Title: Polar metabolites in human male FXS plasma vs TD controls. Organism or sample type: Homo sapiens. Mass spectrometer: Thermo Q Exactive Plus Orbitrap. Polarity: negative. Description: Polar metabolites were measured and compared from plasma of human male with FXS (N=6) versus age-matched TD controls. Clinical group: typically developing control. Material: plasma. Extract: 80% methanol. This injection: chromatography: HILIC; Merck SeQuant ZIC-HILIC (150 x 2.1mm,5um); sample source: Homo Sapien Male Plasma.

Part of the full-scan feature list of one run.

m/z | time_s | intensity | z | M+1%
557.458 | 109 | 3.1e6 | 1 | 39
325.184 | 109 | 1.1e7 | 1 | 19
265.148 | 109 | 2.3e6 | 1 | 15
287.231 | 109 | 2.2e6 | 2 | 41
555.443 | 109 | 9.0e5 | 1 | 45
311.169 | 111 | 1.1e7 | 1 | 18
297.244 | 111 | 6.6e6 | 2 | 34
297.153 | 111 | 4.3e6 | 1 | 16
286.223 | 111 | 2.9e6 | 2 | 39
288.239 | 111 | 1.7e6 | - | -
260.207 | 111 | 1.3e6 | 2 | 34
559.474 | 111 | 1.1e6 | 1 | 42
274.223 | 111 | 9.8e5 | 2 | 33
549.453 | 111 | 1.1e6 | 1 | 36
296.236 | 112 | 5.5e6 | 2 | 40
295.228 | 112 | 2.6e6 | 2 | 33
259.199 | 112 | 1.4e6 | 2 | 27
247.199 | 112 | 9.3e5 | 2 | 26
281.249 | 112 | 4.5e7 | 1 | 20
283.264 | 112 | 2.9e7 | 1 | 20
593.479 | 112 | 6.9e6 | 1 | 36
595.495 | 112 | 6.3e6 | 1 | 40
222.162 | 112 | 3.6e6 | 2 | 36
539.432 | 112 | 2.8e6 | 1 | 31
591.464 | 112 | 2.5e6 | 1 | 41
573.453 | 112 | 2.4e6 | 1 | 39
575.469 | 112 | 2.4e6 | 1 | 42
269.213 | 112 | 2.3e6 | 2 | 30
327.233 | 112 | 2.2e6 | 1 | 23
493.391 | 112 | 1.9e6 | 1 | 31
577.485 | 112 | 1.8e6 | 1 | 37
521.422 | 112 | 1.4e6 | 1 | 36
246.191 | 112 | 1.2e6 | 2 | 36
303.233 | 112 | 1.1e6 | 1 | 27
511.401 | 112 | 1.0e6 | - | -
567.464 | 112 | 9.3e5 | 1 | 40
224.178 | 112 | 9.2e5 | 2 | 39
255.233 | 113 | 5.3e7 | 1 | 17
279.233 | 113 | 2.8e7 | 1 | 20
367.158 | 113 | 2.6e7 | 1 | 20
253.217 | 113 | 4.4e6 | 1 | 19
445.333 | 113 | 3.8e6 | 1 | 29
277.217 | 113 | 3.4e6 | - | -
233.183 | 113 | 2.4e6 | 2 | 35
268.205 | 113 | 2.4e6 | 2 | 34
447.349 | 113 | 2.2e6 | 1 | 29
232.175 | 113 | 1.5e6 | - | -
519.406 | 113 | 1.5e6 | 1 | 37
223.170 | 113 | 1.5e6 | 2 | 28
449.364 | 113 | 1.3e6 | 1 | 35
309.877 | 113 | 1.3e6 | - | -
245.183 | 113 | 1.2e6 | 2 | 28
307.879 | 113 | 1.1e6 | - | -
269.249 | 113 | 1.0e6 | 1 | 20
425.364 | 113 | 9.3e5 | - | -
267.197 | 113 | 8.6e5 | 2 | 34
537.417 | 114 | 3.2e6 | 1 | 37
397.205 | 114 | 2.3e6 | 1 | 23
258.191 | 114 | 1.2e6 | - | -
369.174 | 115 | 1.2e7 | 1 | 21
491.375 | 115 | 1.4e6 | 1 | 36
495.406 | 115 | 1.2e6 | - | -
131.035 | 115 | 9.1e5 | - | -
866.557 | 115 | 8.9e5 | 1 | 59
467.374 | 115 | 3.8e6 | 1 | 29
465.359 | 115 | 3.0e6 | 1 | 28
517.390 | 115 | 1.8e6 | 1 | 36
483.370 | 115 | 1.4e6 | 1 | 32
489.359 | 115 | 1.2e6 | 1 | 35
437.328 | 115 | 1.1e6 | 1 | 35
535.401 | 115 | 1.0e6 | 1 | 38
509.385 | 115 | 9.0e5 | 1 | 32
227.201 | 116 | 3.6e6 | 1 | 17
248.080 | 116 | 3.1e6 | 2 | 28
291.125 | 116 | 3.1e6 | 2 | 37
818.557 | 116 | 3.0e6 | 1 | 47
231.168 | 116 | 1.5e6 | 2 | 26
842.557 | 116 | 1.3e6 | - | -
82.028 | 116 | 1.1e6 | - | -
461.328 | 116 | 1.0e6 | 1 | 32
374.245 | 117 | 3.0e6 | 1 | 22
463.343 | 117 | 2.8e6 | 1 | 28
439.343 | 117 | 1.2e6 | - | -
391.286 | 117 | 1.0e6 | - | -
199.170 | 118 | 1.9e6 | - | -
238.077 | 119 | 4.6e6 | 2 | 22
481.354 | 119 | 1.2e6 | - | -
413.201 | 119 | 1.1e6 | 1 | 25
383.154 | 119 | 9.6e5 | 1 | 22
365.270 | 119 | 9.0e5 | 1 | 28
213.022 | 120 | 1.6e6 | 1 | 10
131.035 | 122 | 8.8e5 | - | -
201.022 | 123 | 1.9e6 | 1 | 10
255.631 | 123 | 1.3e6 | 2 | 28
171.138 | 123 | 9.9e5 | - | -
183.138 | 123 | 9.0e5 | - | -
313.120 | 123 | 9.0e5 | 1 | 23
453.323 | 123 | 8.6e5 | 1 | 27
157.122 | 126 | 1.6e6 | 1 | 9
245.049 | 126 | 9.1e5 | 1 | 11
199.006 | 128 | 1.1e6 | - | -
584.358 | 128 | 4.2e6 | 1 | 32
449.255 | 128 | 1.2e6 | 1 | 31
476.279 | 128 | 8.9e5 | 1 | 27
165.091 | 129 | 1.0e6 | - | -
224.061 | 129 | 7.9e6 | 2 | 23
437.268 | 129 | 1.6e6 | 1 | 22
604.326 | 129 | 1.1e6 | - | -
582.342 | 131 | 3.5e6 | 1 | 31
580.326 | 132 | 7.8e6 | 1 | 30
134.046 | 132 | 4.5e6 | - | -
433.236 | 132 | 3.1e6 | 1 | 22
435.252 | 132 | 2.6e6 | 1 | 25
143.107 | 132 | 1.6e6 | 1 | 9
556.326 | 132 | 1.8e7 | 1 | 29
409.236 | 132 | 7.7e6 | 1 | 20
494.326 | 132 | 1.1e6 | 1 | 28
187.006 | 133 | 1.1e8 | 1 | 8
107.049 | 133 | 2.3e6 | - | -
311.223 | 133 | 8.5e5 | 1 | 22
153.018 | 136 | 2.6e6 | 1 | 8
246.075 | 138 | 1.1e6 | 2 | 28
448.307 | 139 | 1.9e6 | 1 | 29
263.628 | 142 | 1.1e6 | 2 | 30
132.056 | 143 | 3.0e6 | - | -
112.984 | 143 | 1.9e6 | - | -
131.035 | 143 | 1.3e6 | - | -
129.055 | 145 | 4.0e7 | 1 | 6
182.045 | 145 | 1.1e6 | - | -
253.108 | 145 | 9.0e5 | 2 | 22
267.124 | 145 | 6.9e6 | 1 | 16
203.001 | 146 | 7.0e6 | 1 | 8
115.075 | 146 | 9.5e5 | - | -
172.991 | 149 | 3.5e7 | 1 | 7
116.906 | 149 | 1.7e7 | 1 | 1
120.900 | 149 | 5.8e6 | - | -
160.896 | 149 | 5.1e6 | 1 | 2
93.033 | 149 | 1.8e6 | 1 | 8
164.890 | 149 | 1.8e6 | - | -
134.046 | 150 | 4.8e6 | - | -
109.039 | 150 | 2.7e6 | - | -
145.051 | 152 | 2.2e6 | 1 | 9
172.957 | 152 | 2.0e6 | - | -
91.029 | 152 | 1.7e6 | - | -
131.035 | 152 | 1.3e6 | - | -
130.040 | 152 | 1.2e6 | - | -
136.050 | 152 | 8.7e5 | - | -
135.044 | 153 | 9.4e5 | 1 | 10
91.029 | 158 | 1.1e6 | - | -
161.986 | 159 | 4.1e7 | 1 | 4
94.979 | 159 | 8.6e6 | - | -
134.046 | 159 | 5.0e6 | - | -
82.028 | 159 | 2.7e6 | 1 | 6
109.039 | 162 | 2.5e6 | - | -
91.021 | 163 | 2.9e6 | - | -
94.979 | 166 | 9.2e6 | - | -
131.035 | 168 | 1.6e6 | - | -
121.051 | 168 | 1.5e6 | - | -
118.040 | 168 | 1.4e6 | - | -
115.039 | 169 | 2.0e6 | 1 | 5
128.034 | 169 | 9.0e5 | - | -
188.986 | 170 | 1.9e7 | 1 | 6
109.028 | 170 | 8.6e5 | - | -
98.023 | 172 | 2.5e6 | 1 | 4
131.035 | 173 | 9.9e5 | - | -
75.007 | 173 | 8.5e5 | - | -
172.957 | 181 | 3.6e6 | - | -
178.050 | 181 | 1.7e6 | 1 | 5
263.104 | 182 | 1.0e6 | 1 | 14
134.046 | 188 | 4.7e6 | - | -
83.024 | 188 | 3.0e6 | - | -
109.039 | 188 | 2.9e6 | - | -
135.011 | 188 | 2.7e6 | - | -
91.029 | 188 | 1.5e6 | - | -
131.035 | 188 | 1.1e6 | - | -
126.935 | 192 | 5.5e6 | 1 | 2
82.945 | 192 | 2.1e6 | - | -
84.942 | 192 | 1.5e6 | - | -
94.979 | 194 | 9.3e6 | - | -
106.040 | 195 | 1.1e7 | - | -
117.055 | 195 | 2.7e6 | 1 | 6
109.039 | 195 | 2.4e6 | - | -
91.029 | 195 | 1.5e6 | - | -
131.035 | 195 | 1.2e6 | - | -
182.012 | 198 | 2.6e6 | - | -
134.046 | 202 | 4.2e6 | - | -
131.035 | 202 | 1.0e6 | 1 | 8
91.029 | 204 | 1.2e6 | - | -
94.979 | 211 | 8.9e6 | - | -
134.046 | 211 | 4.4e6 | - | -
82.028 | 211 | 9.5e5 | - | -
195.102 | 212 | 1.1e6 | 1 | 11
239.092 | 212 | 1.1e7 | 1 | 13
131.035 | 218 | 9.9e5 | - | -
134.046 | 219 | 4.2e6 | - | -
91.029 | 219 | 1.4e6 | - | -
134.046 | 225 | 4.3e6 | - | -
212.002 | 229 | 2.5e7 | 1 | 9
106.040 | 229 | 1.0e7 | - | -
131.035 | 229 | 1.1e6 | 1 | 7
94.979 | 232 | 9.5e6 | - | -
204.066 | 234 | 1.5e6 | 1 | 11
131.035 | 238 | 9.7e5 | 1 | 8
134.046 | 241 | 4.2e6 | - | -
106.040 | 247 | 1.1e7 | - | -
103.039 | 247 | 3.2e6 | - | -
83.024 | 250 | 3.4e6 | 1 | 3
109.039 | 250 | 3.1e6 | - | -
91.029 | 250 | 1.9e6 | - | -
121.051 | 250 | 1.5e6 | 1 | 6
120.056 | 250 | 1.4e6 | 1 | 6
105.045 | 250 | 1.1e6 | 1 | 9
123.055 | 250 | 9.6e5 | - | -
94.979 | 251 | 1.1e7 | - | -
172.957 | 251 | 5.4e6 | - | -
87.007 | 254 | 3.2e6 | 1 | 4
94.979 | 255 | 1.1e7 | - | -
154.946 | 255 | 2.3e6 | - | -
131.035 | 258 | 1.8e6 | - | -
148.051 | 258 | 1.4e6 | 1 | 9
133.051 | 258 | 1.2e6 | - | -
107.024 | 258 | 8.9e5 | - | -
93.008 | 258 | 8.6e5 | - | -
110.975 | 260 | 1.3e6 | - | -
232.924 | 265 | 1.5e6 | - | -
172.957 | 267 | 5.8e6 | - | -
109.039 | 267 | 2.1e6 | - | -
94.979 | 268 | 1.2e7 | - | -
134.046 | 270 | 4.4e6 | - | -
82.953 | 274 | 2.6e6 | - | -
84.950 | 276 | 9.8e5 | - | -
112.050 | 278 | 1.0e7 | 1 | 5
94.979 | 280 | 1.2e7 | - | -
187.006 | 280 | 1.4e6 | - | -
181.050 | 283 | 2.5e6 | 1 | 9
128.034 | 284 | 1.1e6 | - | -
106.040 | 287 | 1.1e7 | - | -
111.019 | 288 | 9.4e5 | - | -
164.071 | 290 | 1.1e7 | 1 | 10
338.037 | 290 | 9.5e5 | 1 | 14
131.035 | 291 | 1.4e6 | - | -
90.008 | 291 | 9.2e5 | - | -
103.039 | 293 | 2.2e6 | 1 | 6
109.039 | 295 | 2.7e6 | - | -
91.029 | 295 | 1.6e6 | 1 | 5
148.051 | 295 | 1.1e6 | - | -
105.045 | 295 | 8.7e5 | - | -
89.023 | 298 | 5.7e6 | - | -
89.023 | 304 | 4.6e7 | 1 | 4
94.979 | 304 | 1.6e7 | - | -
172.957 | 304 | 8.5e6 | - | -
154.946 | 304 | 3.8e6 | - | -
232.924 | 304 | 2.0e6 | - | -
131.035 | 304 | 9.8e5 | - | -
160.061 | 304 | 8.9e5 | - | -
173.957 | 304 | 8.7e5 | - | -
192.087 | 304 | 8.5e5 | - | -
83.024 | 307 | 4.4e6 | - | -
145.051 | 307 | 4.0e6 | 1 | 7
82.028 | 307 | 1.9e6 | - | -
92.024 | 307 | 1.9e6 | - | -
82.040 | 307 | 1.4e6 | - | -
136.051 | 307 | 1.3e6 | - | -
81.044 | 307 | 1.2e6 | - | -
124.050 | 307 | 1.2e6 | - | -
108.019 | 307 | 1.0e6 | - | -
110.035 | 307 | 8.7e5 | - | -
89.023 | 308 | 8.5e7 | 1 | 3
106.040 | 308 | 1.7e7 | 1 | 6
107.035 | 308 | 9.8e6 | - | -
132.056 | 308 | 4.2e6 | 1 | 8
131.035 | 308 | 2.2e6 | - | -
134.035 | 308 | 1.7e6 | - | -
148.051 | 308 | 1.6e6 | - | -
171.067 | 308 | 1.5e6 | - | -
157.051 | 308 | 1.5e6 | - | -
122.035 | 308 | 1.4e6 | - | -
130.040 | 308 | 1.3e6 | - | -
118.040 | 308 | 1.3e6 | - | -
120.056 | 308 | 1.3e6 | - | -
133.051 | 308 | 1.2e6 | - | -
159.067 | 308 | 1.1e6 | - | -
105.045 | 308 | 1.1e6 | 1 | 7
90.008 | 308 | 1.0e6 | - | -
150.066 | 308 | 1.0e6 | - | -
186.078 | 308 | 1.0e6 | - | -
147.067 | 308 | 9.3e5 | - | -
121.040 | 308 | 9.0e5 | - | -
134.046 | 310 | 4.9e6 | - | -
109.039 | 310 | 2.6e6 | - | -
187.041 | 310 | 1.5e6 | 1 | 8
166.053 | 310 | 1.5e6 | - | -
130.086 | 314 | 2.3e7 | - | -
103.039 | 314 | 2.6e6 | 1 | 5
131.035 | 317 | 1.7e6 | - | -
118.040 | 317 | 1.2e6 | - | -
130.040 | 317 | 1.0e6 | - | -
89.023 | 318 | 4.9e7 | - | -
130.086 | 320 | 3.0e7 | 1 | 7
146.965 | 320 | 2.6e6 | - | -
89.023 | 321 | 2.8e7 | - | -
134.046 | 321 | 4.6e6 | - | -
134.046 | 330 | 4.7e6 | - | -
94.979 | 333 | 1.6e7 | - | -
237.091 | 333 | 1.8e6 | 1 | 8
160.061 | 334 | 2.2e6 | 1 | 9
119.034 | 334 | 1.5e6 | - | -
172.957 | 336 | 5.9e6 | - | -
128.034 | 337 | 2.1e7 | 1 | 5
134.046 | 337 | 4.9e6 | - | -
109.039 | 337 | 2.5e6 | - | -
91.029 | 337 | 1.4e6 | - | -
131.035 | 337 | 1.1e6 | - | -
302.001 | 340 | 1.6e6 | - | -
148.043 | 341 | 2.4e6 | - | -
133.013 | 341 | 1.0e6 | - | -
94.979 | 343 | 1.9e7 | - | -
76.969 | 343 | 5.2e6 | - | -
109.039 | 344 | 1.9e6 | - | -
83.024 | 344 | 1.9e6 | - | -
131.035 | 344 | 1.3e6 | - | -
91.029 | 344 | 1.1e6 | - | -
154.946 | 345 | 3.1e6 | - | -
377.048 | 347 | 1.7e6 | 1 | 16
95.979 | 347 | 9.6e5 | - | -
322.009 | 347 | 9.2e5 | 1 | 10
203.082 | 348 | 1.2e7 | 1 | 12
109.039 | 351 | 2.1e6 | - | -
131.035 | 351 | 1.2e6 | - | -
95.979 | 353 | 1.1e6 | - | -
133.051 | 353 | 8.6e5 | - | -
109.039 | 355 | 1.9e6 | - | -
124.990 | 357 | 5.2e6 | 1 | 2
146.045 | 357 | 1.8e6 | 1 | 6
94.979 | 358 | 2.0e7 | - | -
134.046 | 358 | 5.0e6 | - | -
131.035 | 358 | 1.1e6 | - | -
91.029 | 358 | 1.1e6 | - | -
189.040 | 360 | 2.1e6 | 1 | 7
211.097 | 360 | 1.5e6 | - | -
255.087 | 360 | 1.9e7 | 1 | 13
94.979 | 365 | 1.8e7 | - | -
145.051 | 365 | 2.6e6 | - | -
109.039 | 365 | 2.5e6 | 1 | 6
83.024 | 365 | 2.1e6 | - | -
171.067 | 365 | 1.1e6 | 1 | 11
148.051 | 365 | 1.1e6 | - | -
122.035 | 365 | 1.0e6 | - | -
136.050 | 365 | 9.7e5 | - | -
133.051 | 365 | 9.1e5 | - | -
132.056 | 367 | 3.0e6 | 1 | 9
131.035 | 367 | 1.3e6 | - | -
118.040 | 367 | 1.2e6 | - | -
157.051 | 367 | 1.1e6 | 1 | 8
130.040 | 367 | 1.1e6 | - | -
120.056 | 367 | 1.1e6 | - | -
121.051 | 367 | 9.8e5 | - | -
101.023 | 368 | 1.4e6 | - | -
155.045 | 368 | 9.4e5 | - | -
163.060 | 370 | 2.1e7 | 1 | 6
134.046 | 370 | 5.0e6 | - | -
223.028 | 370 | 2.0e6 | - | -
327.130 | 370 | 9.4e5 | 1 | 16
311.169 | 370 | 8.5e5 | 1 | 20
133.013 | 371 | 9.6e5 | - | -
94.979 | 373 | 2.0e7 | - | -
154.946 | 373 | 4.8e6 | - | -
243.062 | 373 | 3.9e6 | 1 | 10
146.081 | 375 | 1.2e6 | 1 | 6
132.056 | 377 | 2.5e6 | - | -
91.029 | 377 | 1.1e6 | - | -
131.035 | 378 | 1.2e6 | - | -
191.019 | 378 | 8.8e5 | 1 | 7
151.025 | 380 | 1.2e6 | 1 | 5
129.018 | 381 | 1.1e6 | - | -
94.979 | 383 | 2.3e7 | - | -
76.969 | 383 | 6.2e6 | - | -
134.046 | 383 | 5.2e6 | - | -
290.037 | 385 | 9.4e5 | - | -
116.071 | 387 | 4.0e7 | 1 | 5
106.040 | 387 | 9.8e6 | 1 | 6
132.056 | 387 | 2.7e6 | 1 | 8
109.039 | 387 | 2.1e6 | - | -
131.035 | 387 | 1.3e6 | - | -
121.051 | 387 | 1.2e6 | - | -
91.029 | 387 | 1.2e6 | - | -
118.040 | 387 | 1.1e6 | - | -
157.051 | 387 | 1.0e6 | - | -
120.056 | 387 | 8.8e5 | - | -
130.040 | 387 | 8.5e5 | - | -
90.008 | 388 | 9.2e5 | - | -
76.969 | 391 | 6.7e6 | - | -
133.013 | 393 | 1.4e6 | - | -
292.892 | 393 | 1.2e6 | - | -
152.001 | 393 | 8.9e5 | - | -
96.976 | 393 | 8.8e5 | - | -
172.957 | 394 | 1.4e7 | - | -
94.979 | 401 | 2.6e7 | - | -
132.056 | 401 | 2.5e6 | - | -
109.039 | 401 | 1.7e6 | 1 | 8
